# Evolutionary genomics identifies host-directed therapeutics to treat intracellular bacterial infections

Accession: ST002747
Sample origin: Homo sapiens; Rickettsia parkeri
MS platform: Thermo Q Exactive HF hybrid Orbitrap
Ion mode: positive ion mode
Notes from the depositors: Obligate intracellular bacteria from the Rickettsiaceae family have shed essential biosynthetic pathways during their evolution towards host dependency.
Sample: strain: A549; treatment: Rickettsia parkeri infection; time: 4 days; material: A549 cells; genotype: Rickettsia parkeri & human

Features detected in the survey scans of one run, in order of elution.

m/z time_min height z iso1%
137.0000 1.08 1.3e6 - -
149.1172 1.08 1.2e6 - -
182.0220 1.08 8.4e5 - -
115.0754 1.08 6.4e5 - -
123.0804 1.08 5.7e5 - -
214.1801 1.08 5.6e5 - -
187.9808 1.08 5.3e5 - -
192.1382 1.08 4.9e5 - -
255.1589 1.08 4.4e5 - -
204.9914 1.08 4.1e5 - -
476.8460 1.08 3.4e5 - -
392.7923 1.08 3.3e5 - -
121.0232 1.08 3.3e5 - -
431.8234 1.08 2.9e5 - -
132.5313 1.08 2.6e5 - -
213.1484 1.08 2.3e5 - -
183.1016 1.09 2.2e6 - -
145.1335 1.09 2.1e6 - -
384.2954 1.09 1.8e6 - -
195.9627 1.09 1.3e6 - -
208.1542 1.09 1.2e6 - -
300.8662 1.09 9.5e5 - -
201.1123 1.09 6.3e5 - -
446.7962 1.09 4.8e5 - -
182.9693 1.09 4.8e5 - -
88.0506 1.09 4.0e5 - -
183.0326 1.09 3.7e5 - -
318.8767 1.09 3.4e5 - -
166.1438 1.09 2.9e5 - -
158.9859 1.09 2.8e5 - -
225.1484 1.09 2.8e5 - -
149.0233 1.09 2.8e5 - -
207.0173 1.09 2.7e5 - -
178.0355 1.10 1.4e6 - -
200.1644 1.10 1.1e6 - -
173.1647 1.10 7.9e5 - -
183.0012 1.10 4.6e5 - -
142.1227 1.11 2.4e6 - -
369.3515 1.11 1.5e6 1 30
262.1650 1.11 1.2e6 - -
211.1329 1.11 1.1e6 - -
220.1331 1.11 8.9e5 - -
246.1700 1.11 7.3e5 - -
227.1277 1.11 6.6e5 - -
324.2015 1.11 5.3e5 - -
221.1020 1.11 5.1e5 - -
331.2092 1.11 3.8e5 - -
247.1540 1.11 3.5e5 - -
235.1540 1.11 3.3e5 - -
129.9586 1.12 1.4e6 - -
238.1285 1.12 1.3e6 - -
268.0629 1.12 1.3e6 - -
182.9775 1.12 1.2e6 - -
280.1391 1.12 1.1e6 - -
229.1434 1.12 8.0e5 - -
205.0640 1.12 6.3e5 - -
413.9931 1.12 6.1e5 - -
169.0858 1.12 6.0e5 - -
131.5335 1.12 5.7e5 - -
263.1126 1.12 3.9e5 - -
141.9520 1.12 3.4e5 - -
194.0965 1.12 3.2e5 - -
343.9238 1.12 3.1e5 - -
173.1174 1.12 2.7e5 - -
112.5196 1.12 2.7e5 - -
217.1071 1.12 2.6e5 - -
202.1226 1.12 2.4e5 - -
169.9773 1.12 2.3e6 - -
62.7953 1.12 9.4e5 - -
227.1640 1.12 8.1e5 - -
156.1384 1.12 8.1e5 - -
282.1546 1.12 7.6e5 - -
62.7963 1.12 6.6e5 - -
170.9850 1.12 6.6e5 - -
190.9782 1.12 6.6e5 - -
109.0760 1.12 6.4e5 - -
144.1019 1.12 6.1e5 - -
276.1441 1.12 5.3e5 - -
296.2429 1.12 5.0e5 - -
155.1066 1.12 5.0e5 - -
175.1329 1.12 4.1e5 - -
90.0085 1.12 4.1e5 - -
252.1809 1.12 4.0e5 - -
227.0154 1.12 3.6e5 - -
224.1492 1.12 3.6e5 - -
266.1597 1.12 3.4e5 - -
232.1542 1.12 3.1e5 - -
183.0035 1.12 3.1e5 - -
201.9910 1.12 3.0e5 - -
233.1747 1.12 3.0e5 - -
103.1311 1.12 2.8e5 - -
651.6793 1.12 2.5e5 - -
92.0369 1.12 2.4e5 - -
168.9195 1.12 2.2e5 - -
191.0848 1.13 2.6e6 - -
258.1699 1.13 7.4e5 - -
324.1652 1.13 6.7e5 - -
146.0270 1.13 6.1e5 - -
87.0441 1.13 5.1e5 - -
241.1432 1.13 4.7e5 - -
148.0791 1.13 4.6e5 - -
193.1071 1.13 4.4e5 - -
144.9501 1.13 2.7e5 - -
111.0805 1.13 2.6e5 - -
226.2164 1.13 2.4e5 - -
298.2223 1.13 2.2e5 - -
121.9662 1.14 1.6e6 - -
123.9644 1.14 7.7e5 - -
131.9617 1.14 3.4e5 - -
209.1535 1.14 2.7e5 - -
89.0597 1.14 1.4e6 - -
196.1179 1.14 1.4e6 - -
179.0913 1.14 1.2e6 - -
278.1597 1.14 1.1e6 - -
252.1442 1.14 7.7e5 - -
157.0834 1.14 7.4e5 - -
130.0863 1.14 4.2e5 - -
235.0262 1.14 2.9e5 - -
245.2108 1.14 2.5e5 - -
147.9836 1.15 1.3e6 - -
73.0648 1.15 1.2e6 - -
237.1331 1.15 1.2e6 - -
199.1693 1.15 6.1e5 - -
254.0473 1.15 5.4e5 - -
144.9754 1.15 5.4e5 - -
109.1012 1.15 5.1e5 - -
318.1909 1.15 3.7e5 - -
228.0688 1.15 2.4e5 - -
172.1332 1.16 2.6e6 1 10
240.1441 1.16 2.6e6 - -
195.1227 1.16 6.2e5 - -
133.0859 1.16 4.3e5 - -
90.0084 1.16 2.6e5 - -
304.2480 1.16 2.5e5 - -
290.1597 1.16 1.5e6 - -
223.1175 1.16 1.4e6 - -
218.1387 1.16 1.2e6 - -
186.1488 1.16 9.0e5 - -
370.2586 1.16 5.2e5 - -
336.2015 1.16 3.9e5 - -
214.1003 1.16 3.8e5 - -
151.0325 1.16 2.8e5 - -
221.1383 1.16 2.3e5 - -
312.2377 1.17 5.9e5 - -
298.1860 1.17 5.5e5 - -
141.0910 1.17 3.9e5 - -
292.1752 1.17 2.3e5 - -
238.1650 1.17 2.2e5 - -
223.1539 1.18 2.3e6 1 8
240.1804 1.18 1.9e6 - -
145.0971 1.18 1.0e6 - -
376.1898 1.18 3.9e5 - -
141.9521 1.18 3.7e5 - -
183.0321 1.18 3.7e5 - -
159.1015 1.18 2.9e5 - -
274.1285 1.18 2.6e5 - -
261.0724 1.18 2.6e6 - -
284.1703 1.18 1.9e6 - -
200.1280 1.18 1.3e6 - -
295.2113 1.18 5.9e5 - -
385.9615 1.18 2.4e5 - -
141.9654 1.19 3.0e5 - -
207.9963 1.19 2.8e5 - -
181.0145 1.20 1.5e6 - -
128.1070 1.20 1.3e6 - -
180.0219 1.20 9.5e5 - -
139.9983 1.20 7.8e5 - -
304.1752 1.20 6.6e5 - -
204.1231 1.20 4.4e5 - -
191.1638 1.20 3.5e5 - -
185.1535 1.20 2.5e5 - -
240.0316 1.20 2.5e5 - -
125.0597 1.20 2.4e5 - -
215.1253 1.20 2.4e6 1 13
117.0910 1.20 1.5e6 - -
328.1966 1.20 8.3e5 - -
404.9464 1.20 7.3e5 - -
175.1329 1.20 4.6e5 - -
238.2011 1.20 4.6e5 - -
254.1960 1.20 3.2e5 - -
259.0163 1.21 1.9e6 - -
210.1335 1.21 7.5e5 - -
144.1382 1.21 6.8e5 - -
284.2066 1.21 6.5e5 - -
363.9198 1.21 4.7e5 - -
261.0167 1.21 3.5e5 - -
214.1437 1.21 3.5e5 - -
216.1957 1.22 6.1e5 - -
276.1805 1.22 2.8e5 - -
98.9692 1.22 2.2e5 - -
165.1121 1.22 2.5e6 - -
182.1387 1.22 1.1e6 - -
267.0424 1.22 6.0e5 - -
183.0096 1.22 5.9e5 - -
371.9462 1.22 5.2e5 - -
231.1052 1.22 4.1e5 - -
117.1022 1.22 3.5e5 - -
222.1335 1.22 3.3e5 - -
180.1019 1.22 2.9e5 - -
124.0393 1.22 2.7e5 - -
197.0480 1.22 2.6e5 - -
166.9986 1.22 2.3e5 - -
254.1597 1.23 2.1e6 - -
228.0075 1.23 1.5e6 - -
234.0970 1.23 7.8e5 - -
195.1237 1.23 7.5e5 - -
217.1798 1.23 7.2e5 - -
372.2223 1.23 5.4e5 - -
199.1693 1.23 5.2e5 - -
151.0965 1.23 4.8e5 - -
182.9974 1.23 4.7e5 - -
144.0655 1.23 4.3e5 - -
103.0754 1.23 3.6e5 - -
171.1379 1.23 3.1e5 - -
222.0526 1.23 2.8e5 - -
299.9124 1.23 2.8e5 - -
249.1695 1.23 2.6e5 - -
112.5196 1.23 2.6e5 - -
190.9670 1.23 2.3e5 - -
160.1332 1.24 6.7e5 - -
95.0855 1.24 6.2e5 - -
252.1440 1.24 5.2e5 - -
137.9877 1.24 4.5e5 - -
270.0786 1.24 3.9e5 - -
237.1331 1.24 3.8e5 - -
143.1067 1.24 3.7e5 - -
222.0163 1.24 3.7e5 - -
399.7921 1.24 2.7e5 - -
221.9937 1.24 2.5e5 - -
171.9594 1.24 2.4e5 - -
286.1647 1.24 2.2e5 - -
88.0757 1.24 1.7e6 - -
298.2222 1.24 8.5e5 - -
272.2219 1.24 6.8e5 - -
362.1741 1.24 3.6e5 - -
348.2015 1.24 3.5e5 - -
136.0216 1.24 2.8e5 - -
156.1018 1.24 2.4e5 - -
281.1958 1.25 1.0e6 - -
158.1176 1.25 9.6e5 - -
90.5070 1.25 7.0e5 - -
387.2673 1.25 4.7e5 - -
207.1226 1.25 3.5e5 - -
298.1859 1.25 5.0e5 - -
447.2826 1.25 3.7e5 - -
268.1754 1.26 2.0e6 1 12
214.1012 1.26 4.8e5 - -
90.0085 1.26 3.3e5 - -
334.2223 1.27 3.5e5 - -
182.9415 1.27 2.8e5 - -
104.0706 1.28 1.5e6 - -
264.8918 1.28 9.2e5 - -
253.1645 1.28 8.8e5 - -
182.9388 1.28 4.8e5 - -
179.1102 1.28 4.1e5 - -
410.8221 1.28 4.0e5 - -
187.0964 1.28 3.6e5 - -
235.1538 1.28 3.4e5 - -
184.0177 1.28 3.2e5 - -
469.2958 1.28 3.2e5 - -
225.0148 1.28 3.1e5 - -
342.9246 1.28 2.7e5 - -
282.1909 1.28 2.4e5 - -
357.9304 1.28 1.8e6 - -
213.9827 1.28 1.7e6 - -
212.0004 1.28 1.7e6 - -
253.0269 1.28 1.6e6 - -
182.9757 1.28 1.1e6 - -
215.9792 1.28 7.2e5 - -
216.1593 1.28 4.6e5 - -
203.1643 1.28 4.4e5 - -
168.0107 1.28 3.6e5 - -
178.9906 1.28 3.0e5 - -
153.0108 1.28 2.8e5 - -
355.9325 1.28 2.7e5 - -
90.0085 1.28 2.7e5 - -
185.1535 1.28 2.4e5 - -
207.1589 1.28 2.4e5 - -
291.1986 1.29 2.6e6 1 14
116.0706 1.29 2.5e6 - -
80.0495 1.29 2.2e6 1 8
372.2743 1.29 6.6e5 - -
337.2370 1.29 5.4e5 - -
289.1577 1.29 3.4e5 - -
166.0863 1.29 2.8e5 - -
185.0809 1.29 2.8e5 - -
145.0542 1.29 2.7e5 - -
176.0916 1.30 1.1e6 - -
256.0630 1.30 3.2e5 - -
501.8062 1.30 2.2e5 - -
397.9054 1.30 8.5e5 - -
240.1804 1.30 7.9e5 - -
316.1864 1.30 7.1e5 - -
314.2172 1.30 6.2e5 - -
157.0835 1.30 5.4e5 - -
395.9062 1.30 4.0e5 - -
235.0262 1.30 3.3e5 - -
326.2325 1.30 3.0e5 - -
382.2434 1.30 3.0e5 - -
254.9683 1.31 1.1e6 - -
339.1365 1.31 5.7e5 - -
214.1013 1.31 5.1e5 - -
462.8946 1.31 4.3e5 - -
188.1645 1.31 3.9e5 - -
249.9754 1.31 3.9e5 - -
491.3087 1.31 3.4e5 - -
209.1536 1.31 3.3e5 - -
131.9617 1.31 2.5e5 - -
208.1695 1.31 2.4e5 - -
164.1362 1.31 2.2e5 - -
110.5218 1.32 2.2e6 - -
179.1278 1.32 1.4e6 - -
454.8611 1.32 1.2e6 - -
295.9947 1.32 9.8e5 - -
156.9859 1.32 9.7e5 - -
248.9771 1.32 7.2e5 - -
317.1893 1.32 6.8e5 - -
196.1548 1.32 6.7e5 - -
530.8822 1.32 5.7e5 - -
373.8866 1.32 5.4e5 - -
456.8597 1.32 5.3e5 - -
491.8510 1.32 4.2e5 - -
277.9333 1.32 4.1e5 - -
200.1279 1.32 3.9e5 - -
423.8634 1.32 3.7e5 - -
268.9829 1.32 3.6e5 - -
468.8857 1.32 3.3e5 - -
270.9835 1.32 3.1e5 - -
463.8941 1.32 2.7e5 - -
158.9861 1.32 2.6e5 - -
124.0870 1.32 2.5e5 - -
536.8735 1.32 2.5e5 - -
680.4793 1.32 2.3e5 - -
398.9030 1.32 1.3e6 - -
187.1327 1.32 1.3e6 - -
394.9073 1.32 8.3e5 - -
166.0497 1.32 5.9e5 - -
231.1589 1.32 5.1e5 - -
400.8984 1.32 5.1e5 - -
144.9755 1.32 4.2e5 - -
368.2278 1.32 2.5e5 - -
386.8737 1.33 9.8e5 - -
303.1732 1.33 8.9e5 - -
117.1022 1.33 8.8e5 - -
214.0773 1.33 5.8e5 - -
473.8114 1.33 4.9e5 - -
388.8717 1.33 4.6e5 - -
513.3217 1.33 4.2e5 2 57
475.8117 1.33 3.8e5 - -
386.2532 1.33 3.2e5 - -
468.8324 1.33 2.7e5 - -
445.8189 1.33 2.5e5 - -
426.2692 1.33 2.4e5 - -
195.1572 1.34 3.7e5 - -
307.1320 1.34 2.2e5 - -
74.0601 1.34 6.7e5 - -
535.3346 1.34 3.6e5 - -
395.2510 1.34 2.8e5 - -
162.0760 1.35 1.4e6 - -
227.1753 1.35 1.3e6 - -
284.2066 1.35 1.2e6 - -
255.0424 1.35 5.1e5 - -
206.1022 1.35 4.0e5 - -
115.0884 1.35 3.2e5 - -
224.2007 1.35 3.0e5 - -
94.0652 1.35 2.7e5 - -
212.1644 1.36 2.5e6 - -
172.0968 1.36 1.9e6 - -
90.0550 1.36 1.3e6 - -
221.1383 1.36 2.5e5 - -
514.3223 1.36 2.3e5 - -
216.1594 1.36 2.5e6 - -
198.1488 1.36 2.3e6 - -
284.0578 1.36 1.3e6 - -
267.1801 1.36 1.2e6 - -
226.1648 1.36 1.1e6 - -
296.1703 1.36 7.6e5 - -
184.1331 1.36 7.4e5 - -
234.1336 1.36 7.4e5 - -
167.1066 1.36 5.5e5 - -
227.1277 1.36 5.3e5 - -
185.1172 1.36 5.2e5 - -
213.1480 1.36 5.1e5 - -
328.2328 1.36 5.0e5 - -
91.0543 1.36 3.8e5 - -
213.1123 1.36 3.8e5 - -
77.0390 1.36 3.7e5 - -
306.1551 1.36 3.5e5 - -
290.1598 1.36 3.5e5 - -
558.3490 1.36 3.2e5 - -
281.0953 1.37 2.3e6 - -
116.0818 1.37 1.7e6 - -
247.1287 1.37 1.4e6 - -
335.2215 1.37 1.4e6 - -
238.1648 1.37 1.3e6 - -
288.1552 1.37 1.3e6 - -
129.1022 1.37 1.3e6 - -
156.1018 1.37 1.2e6 - -
142.1227 1.37 1.2e6 - -
174.1124 1.37 1.2e6 - -
